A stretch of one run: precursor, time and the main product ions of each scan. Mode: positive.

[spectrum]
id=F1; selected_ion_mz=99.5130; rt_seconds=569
Product m/z  height
97.009  1.00
96.909  0.31
88.002  0.27
98.007  0.24

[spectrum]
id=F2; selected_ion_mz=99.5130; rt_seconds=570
Product m/z  height
97.010  1.00
99.510  0.42
87.999  0.19

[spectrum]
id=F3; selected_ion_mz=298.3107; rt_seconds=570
Product m/z  height
298.315  1.00
258.903  0.14
251.913  0.10
231.112  0.08
233.901  0.07
81.070  0.07
257.917  0.06
233.037  0.06
187.111  0.06
204.883  0.06
257.248  0.04
273.930  0.04
254.913  0.03
253.906  0.03

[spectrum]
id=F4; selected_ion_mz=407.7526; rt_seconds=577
Product m/z  height
337.167  1.00
184.072  0.50
231.053  0.23
407.750  0.22
340.159  0.21
338.165  0.21
339.159  0.20
187.016  0.19
189.005  0.19
334.126  0.19
163.017  0.18
184.048  0.16
125.001  0.15
97.104  0.15

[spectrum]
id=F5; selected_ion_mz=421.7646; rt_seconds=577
Product m/z  height
337.170  1.00
421.766  0.70
189.006  0.55
339.161  0.35
338.175  0.33
340.157  0.33
107.088  0.30
191.004  0.25
140.980  0.24
363.175  0.22
181.018  0.22
145.019  0.20
239.062  0.20
163.148  0.20

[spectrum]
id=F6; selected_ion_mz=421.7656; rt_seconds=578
Product m/z  height
337.167  1.00
339.163  0.86
421.768  0.77
163.017  0.73
211.035  0.54
86.096  0.50
215.012  0.37
143.014  0.34
197.078  0.34
171.035  0.33
188.947  0.32
191.001  0.32
204.050  0.32
185.045  0.30

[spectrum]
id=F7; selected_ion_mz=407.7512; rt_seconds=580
Product m/z  height
337.168  1.00
184.077  0.41
339.168  0.32
163.016  0.28
225.039  0.21
239.231  0.19
264.274  0.19
174.990  0.18
208.046  0.18
181.017  0.15
189.016  0.15
87.100  0.13
338.166  0.12
135.120  0.12

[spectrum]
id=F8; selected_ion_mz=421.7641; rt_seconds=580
Product m/z  height
337.164  1.00
86.098  0.41
102.094  0.34
167.043  0.32
185.011  0.31
174.989  0.25
181.030  0.23
339.166  0.22
171.034  0.21
163.013  0.20
186.991  0.19
335.178  0.19
189.006  0.18
193.043  0.18

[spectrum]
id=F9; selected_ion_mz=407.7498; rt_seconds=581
Product m/z  height
337.167  1.00
184.078  0.82
407.748  0.69
86.097  0.52
338.165  0.32
167.010  0.30
163.019  0.29
339.162  0.29
259.007  0.27
264.267  0.27
164.997  0.24
157.018  0.22
162.997  0.20
170.040  0.20

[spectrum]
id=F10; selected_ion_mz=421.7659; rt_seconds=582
Product m/z  height
337.169  1.00
184.076  0.35
189.006  0.32
338.176  0.31
421.766  0.30
163.016  0.28
339.160  0.25
140.991  0.24
340.163  0.23
162.985  0.20
227.022  0.20
419.181  0.20
238.056  0.20
399.236  0.19

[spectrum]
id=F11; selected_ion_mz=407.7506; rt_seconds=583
Product m/z  height
337.167  1.00
184.075  0.73
407.747  0.48
189.008  0.38
339.171  0.35
201.006  0.34
399.340  0.32
86.097  0.27
352.188  0.22
335.173  0.21
264.266  0.20
186.979  0.20
125.000  0.18
166.064  0.16

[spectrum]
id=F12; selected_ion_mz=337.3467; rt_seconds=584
Product m/z  height
337.344  1.00
83.087  0.20
184.067  0.15
290.852  0.10
139.110  0.09
250.258  0.09
335.158  0.09
97.105  0.09
96.092  0.08
193.199  0.08
335.140  0.08
85.100  0.07
321.314  0.07
137.130  0.07

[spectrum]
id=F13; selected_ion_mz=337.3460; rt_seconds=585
Product m/z  height
337.350  1.00
85.101  0.15
81.070  0.14
237.882  0.09
98.102  0.09
195.173  0.08
310.843  0.08
193.193  0.08
236.879  0.08
318.140  0.07
298.318  0.06
321.309  0.06
300.813  0.06
79.055  0.05

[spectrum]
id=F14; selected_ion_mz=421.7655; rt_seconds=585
Product m/z  height
337.170  1.00
421.767  0.61
339.168  0.49
361.158  0.43
189.003  0.39
140.981  0.36
169.011  0.36
335.163  0.33
187.076  0.32
184.074  0.32
358.181  0.32
131.001  0.30
163.026  0.29
216.900  0.29

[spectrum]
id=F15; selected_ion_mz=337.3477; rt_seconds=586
Product m/z  height
337.346  1.00
267.255  0.10
95.085  0.07
123.119  0.06
319.334  0.06
114.093  0.06
208.028  0.05
185.895  0.05
221.104  0.05
137.130  0.05
182.991  0.05
207.072  0.04
85.102  0.04
157.010  0.04

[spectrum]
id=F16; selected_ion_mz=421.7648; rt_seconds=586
Product m/z  height
337.167  1.00
184.073  0.69
189.007  0.58
338.171  0.50
163.012  0.36
339.174  0.34
174.993  0.29
337.135  0.28
267.278  0.25
290.135  0.25
341.173  0.25
374.712  0.24
337.201  0.22
203.022  0.21

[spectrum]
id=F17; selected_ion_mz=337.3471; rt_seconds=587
Product m/z  height
337.349  1.00
136.019  0.07
335.317  0.07
319.338  0.05
99.117  0.05
162.906  0.05
95.086  0.05
191.140  0.05
203.023  0.05
204.925  0.05
335.131  0.04
335.217  0.04
329.843  0.03
267.267  0.03

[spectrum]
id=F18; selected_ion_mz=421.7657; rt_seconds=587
Product m/z  height
339.158  1.00
86.097  0.85
337.171  0.65
420.255  0.50
421.767  0.47
333.137  0.45
121.105  0.43
163.025  0.41
221.027  0.41
153.025  0.40
203.020  0.40
178.015  0.39
130.999  0.37
338.174  0.36

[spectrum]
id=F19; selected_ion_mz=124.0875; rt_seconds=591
Product m/z  height
124.087  1.00
115.965  0.11

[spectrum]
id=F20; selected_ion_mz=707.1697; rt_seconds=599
Product m/z  height
707.169  1.00
373.103  0.13
371.097  0.13
447.121  0.11
87.045  0.10
299.064  0.08
357.065  0.07
372.099  0.07
445.122  0.07
223.067  0.06
355.068  0.06
184.073  0.05
301.063  0.05
360.028  0.04

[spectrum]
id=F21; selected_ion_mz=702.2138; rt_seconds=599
Product m/z  height
371.099  1.00
223.066  0.88
355.072  0.76
299.064  0.73
445.123  0.60
359.027  0.53
698.943  0.49
429.089  0.40
297.083  0.35
285.008  0.35
372.101  0.35
225.043  0.32
281.051  0.31
357.069  0.29

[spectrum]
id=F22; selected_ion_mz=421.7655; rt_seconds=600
Product m/z  height
337.166  1.00
149.023  0.76
127.149  0.65
85.104  0.38
150.025  0.35
163.016  0.26
352.181  0.25
86.099  0.23
339.154  0.20
131.004  0.19
215.040  0.19
334.172  0.19
209.017  0.19
313.279  0.19

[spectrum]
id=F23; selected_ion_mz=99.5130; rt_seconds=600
Product m/z  height
97.012  1.00
88.004  0.23
98.007  0.19
78.997  0.15

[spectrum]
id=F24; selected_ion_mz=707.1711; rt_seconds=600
Product m/z  height
707.166  1.00
373.094  0.11
223.064  0.08
285.013  0.08
87.048  0.07
355.069  0.07
448.114  0.07
372.106  0.06
446.117  0.06
299.059  0.06
203.127  0.05
175.132  0.05
357.064  0.05
356.063  0.05

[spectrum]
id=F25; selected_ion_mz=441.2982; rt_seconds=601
Product m/z  height
441.293  1.00
184.068  0.16
86.100  0.10
120.088  0.10
421.776  0.10
431.311  0.10
273.025  0.09
419.758  0.09
81.070  0.09
403.816  0.09
180.960  0.08
188.990  0.08
349.680  0.08
359.200  0.08

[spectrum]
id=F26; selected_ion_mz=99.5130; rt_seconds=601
Product m/z  height
97.011  1.00
88.005  0.60
99.516  0.43

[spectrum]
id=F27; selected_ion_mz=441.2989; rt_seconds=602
Product m/z  height
441.297  1.00
184.888  0.11
337.166  0.11
290.086  0.08
421.786  0.07
142.999  0.06
263.135  0.06
184.071  0.06
315.149  0.06
422.275  0.06
439.101  0.06
240.060  0.06
329.816  0.06
181.050  0.05

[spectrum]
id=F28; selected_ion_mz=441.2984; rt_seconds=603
Product m/z  height
441.299  1.00
341.156  0.13
357.187  0.12
86.098  0.10
438.868  0.10
348.904  0.08
181.029  0.08
267.271  0.08
333.162  0.07
406.743  0.07
203.133  0.07
240.887  0.07
181.049  0.07
203.079  0.07

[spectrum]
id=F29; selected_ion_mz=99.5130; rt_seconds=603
Product m/z  height
97.009  1.00
88.005  0.81
98.011  0.44
96.013  0.33

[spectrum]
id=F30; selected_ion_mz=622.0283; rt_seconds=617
Product m/z  height
622.022  1.00
619.360  0.29
619.420  0.16
618.422  0.14
620.365  0.14
133.980  0.12
540.000  0.12
573.357  0.11
269.940  0.10
378.222  0.09
90.976  0.09
605.283  0.09
184.040  0.07
309.946  0.07

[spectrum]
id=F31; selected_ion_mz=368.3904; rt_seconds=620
Product m/z  height
368.388  1.00
322.285  0.17
264.268  0.16
133.978  0.13
366.055  0.13
284.804  0.13
244.866  0.12
195.070  0.11
320.750  0.10
184.082  0.10
184.878  0.10
312.275  0.10
252.874  0.08
121.105  0.07

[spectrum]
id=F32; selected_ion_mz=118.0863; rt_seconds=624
Product m/z  height
118.088  1.00
76.935  0.09
94.941  0.05
112.956  0.03

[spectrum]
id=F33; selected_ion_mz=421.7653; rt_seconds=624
Product m/z  height
149.024  1.00
337.166  0.63
184.073  0.30
247.957  0.21
338.176  0.19
155.982  0.17
286.073  0.16
189.010  0.16
176.985  0.15
210.997  0.14
300.019  0.14
343.827  0.14
86.094  0.13
117.962  0.13

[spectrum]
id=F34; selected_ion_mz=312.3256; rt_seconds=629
Product m/z  height
312.330  1.00
161.140  0.13
162.913  0.11
282.840  0.11
239.037  0.09
186.189  0.09
270.276  0.08
276.104  0.07
273.130  0.07
310.307  0.06

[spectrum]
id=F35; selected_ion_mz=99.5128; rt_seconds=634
Product m/z  height
97.009  1.00
89.001  0.43
98.012  0.39
88.004  0.38

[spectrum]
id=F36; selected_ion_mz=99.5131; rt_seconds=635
Product m/z  height
97.011  1.00
98.012  0.42
88.000  0.21

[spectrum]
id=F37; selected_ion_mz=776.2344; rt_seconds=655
Product m/z  height
184.075  1.00
355.070  0.85
299.063  0.84
371.105  0.65
356.067  0.57
223.064  0.45
225.043  0.44
372.101  0.44
285.010  0.40
429.089  0.38
445.115  0.36
359.025  0.31
300.058  0.19
373.093  0.18

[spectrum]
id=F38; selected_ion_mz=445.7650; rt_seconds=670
Product m/z  height
443.338  1.00
184.073  0.89
385.163  0.78
215.022  0.65
163.010  0.64
191.035  0.62
443.760  0.60
341.187  0.59
285.107  0.56
198.024  0.54
162.910  0.52
163.977  0.52
164.997  0.51
125.005  0.48

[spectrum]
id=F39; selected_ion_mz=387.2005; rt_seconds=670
Product m/z  height
387.199  1.00
385.256  0.26
339.035  0.15
83.089  0.15
116.970  0.14
181.981  0.12
385.067  0.12
182.870  0.12
385.289  0.12
183.052  0.10
328.180  0.10
115.966  0.09
341.186  0.09
158.996  0.09

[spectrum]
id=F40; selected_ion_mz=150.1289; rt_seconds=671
Product m/z  height
150.129  1.00
110.083  0.10
92.904  0.08

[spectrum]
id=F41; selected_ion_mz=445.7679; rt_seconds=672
Product m/z  height
181.023  1.00
189.007  0.94
237.053  0.93
251.053  0.85
223.030  0.78
184.069  0.74
227.023  0.65
163.016  0.61
215.184  0.61
258.071  0.61
209.000  0.59
400.032  0.59
166.026  0.57
269.092  0.54

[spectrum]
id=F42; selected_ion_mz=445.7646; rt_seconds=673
Product m/z  height
445.765  1.00
385.173  0.78
184.075  0.73
86.098  0.48
194.027  0.45
235.026  0.43
172.992  0.42
391.722  0.42
163.008  0.39
385.112  0.38
137.990  0.37
198.018  0.37
178.988  0.36
399.235  0.36

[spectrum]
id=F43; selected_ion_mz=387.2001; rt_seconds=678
Product m/z  height
387.200  1.00
385.256  0.60
341.191  0.11
97.056  0.09
153.938  0.09
184.070  0.08
339.336  0.07
385.302  0.06
83.084  0.06
269.069  0.06
381.714  0.06
239.009  0.06
134.982  0.06
348.925  0.06

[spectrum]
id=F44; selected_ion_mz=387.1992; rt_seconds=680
Product m/z  height
387.198  1.00
385.258  0.31
341.201  0.26
100.077  0.22
115.963  0.16
105.014  0.15
95.089  0.12
123.115  0.11
155.103  0.11
184.069  0.10
385.164  0.10
385.298  0.09
269.099  0.08
286.856  0.08

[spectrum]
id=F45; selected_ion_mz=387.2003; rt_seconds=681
Product m/z  height
387.200  1.00
385.257  0.58
385.296  0.17
341.181  0.15
137.926  0.11
151.074  0.09
385.201  0.09
194.097  0.08
254.988  0.08
345.208  0.07
174.965  0.06
224.863  0.06
244.012  0.06
246.933  0.06

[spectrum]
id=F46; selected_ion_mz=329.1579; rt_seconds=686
Product m/z  height
329.156  1.00
263.890  0.49
158.965  0.34
281.906  0.32
262.897  0.23
154.987  0.22
327.166  0.20
116.972  0.17
134.021  0.17
280.898  0.17
253.912  0.15
285.911  0.14
284.860  0.14
191.871  0.13

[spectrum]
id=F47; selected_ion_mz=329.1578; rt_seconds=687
Product m/z  height
329.159  1.00
281.898  0.29
263.894  0.26
162.909  0.22
286.908  0.19
158.968  0.16
327.183  0.15
235.899  0.14
87.044  0.13
245.883  0.13
258.889  0.13
262.913  0.13
118.960  0.11
231.905  0.11

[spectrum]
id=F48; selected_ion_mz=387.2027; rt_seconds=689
Product m/z  height
387.200  1.00
385.253  0.30
341.200  0.10
340.171  0.07
308.865  0.07
369.044  0.07
107.972  0.06
327.278  0.05
347.798  0.05
184.887  0.05
221.119  0.05
234.903  0.05
385.030  0.04
379.836  0.04

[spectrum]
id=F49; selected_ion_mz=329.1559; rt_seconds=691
Product m/z  height
329.160  1.00
162.911  0.20
286.903  0.15
158.971  0.14
264.897  0.14
233.902  0.14
212.953  0.11
290.832  0.11
327.166  0.11
128.962  0.11
241.080  0.11
288.835  0.11
263.881  0.10
178.923  0.09

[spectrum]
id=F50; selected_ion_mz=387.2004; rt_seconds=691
Product m/z  height
387.199  1.00
341.203  0.40
385.249  0.36
240.853  0.12
184.885  0.09
190.901  0.09
353.202  0.09
147.001  0.09
161.094  0.08
168.182  0.08
163.018  0.07
191.004  0.07
343.220  0.07
344.770  0.07

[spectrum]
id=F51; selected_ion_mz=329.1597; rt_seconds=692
Product m/z  height
329.159  1.00
222.869  0.26
281.896  0.25
230.891  0.20
263.890  0.18
327.193  0.16
117.965  0.15
285.911  0.14
220.855  0.10
283.168  0.10
286.995  0.10
256.843  0.10
263.968  0.10
282.275  0.10

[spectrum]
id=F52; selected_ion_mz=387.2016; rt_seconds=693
Product m/z  height
387.199  1.00
385.284  0.25
385.260  0.24
341.196  0.18
217.081  0.10
119.975  0.09
330.816  0.09
80.945  0.08
340.052  0.08
227.094  0.07
271.989  0.07
344.756  0.07
185.044  0.07
346.872  0.07

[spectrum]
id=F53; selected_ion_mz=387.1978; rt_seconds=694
Product m/z  height
387.197  1.00
385.254  0.51
341.195  0.17
80.946  0.13
328.984  0.10
342.775  0.10
125.084  0.09
339.222  0.08
197.140  0.07
152.152  0.07
181.088  0.07
385.311  0.06
260.936  0.06
111.119  0.06

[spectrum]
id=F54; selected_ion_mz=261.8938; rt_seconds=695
Product m/z  height
208.826  1.00
240.875  0.97
261.894  0.97
214.950  0.61
161.925  0.53
135.002  0.50
230.866  0.50
235.904  0.50
221.868  0.47

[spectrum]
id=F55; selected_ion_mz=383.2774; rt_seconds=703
Product m/z  height
383.278  1.00
338.334  0.27
279.106  0.16
358.744  0.14
285.959  0.12
337.901  0.12
266.125  0.10
379.806  0.10
225.107  0.10
381.264  0.09
232.897  0.08
339.351  0.08
250.186  0.08
357.959  0.07

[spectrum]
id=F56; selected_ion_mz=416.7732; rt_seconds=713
Product m/z  height
80.947  1.00
190.905  0.21
184.891  0.17
230.944  0.15
281.892  0.14
415.233  0.14
351.118  0.13
135.104  0.13
285.819  0.12
359.230  0.11
414.794  0.11
415.198  0.11
158.973  0.11
380.889  0.11

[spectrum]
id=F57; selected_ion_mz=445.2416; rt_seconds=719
Product m/z  height
445.235  1.00
443.340  0.31
80.948  0.20
399.244  0.19
107.969  0.17
242.843  0.17
231.053  0.16
184.894  0.14
278.822  0.13
206.007  0.11
130.039  0.10
296.866  0.10
331.270  0.10
132.983  0.10

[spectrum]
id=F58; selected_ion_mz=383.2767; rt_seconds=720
Product m/z  height
383.277  1.00
338.342  0.28
216.921  0.17
296.310  0.16
93.075  0.15
114.093  0.14
207.110  0.12
309.833  0.12
80.949  0.12
82.947  0.11
333.676  0.11
341.194  0.10
312.968  0.09
345.149  0.09

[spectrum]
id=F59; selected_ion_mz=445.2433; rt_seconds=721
Product m/z  height
445.240  1.00
443.338  0.15
80.947  0.12
86.079  0.09
276.881  0.07
242.858  0.07
284.818  0.07
184.890  0.07
216.930  0.07
344.777  0.06
184.870  0.06
278.802  0.06
138.060  0.06
246.113  0.05

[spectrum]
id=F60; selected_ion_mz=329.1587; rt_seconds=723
Product m/z  height
329.156  1.00
281.905  0.30
263.891  0.27
162.909  0.24
253.910  0.17
230.890  0.16
305.683  0.14
126.009  0.13
214.883  0.12
279.029  0.11
327.211  0.10
138.913  0.10
232.869  0.10
97.063  0.09

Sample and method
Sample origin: Mus musculus
MS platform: maXis
Run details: treatment: poly I:C, Streptococcus; material: serum
Dataset: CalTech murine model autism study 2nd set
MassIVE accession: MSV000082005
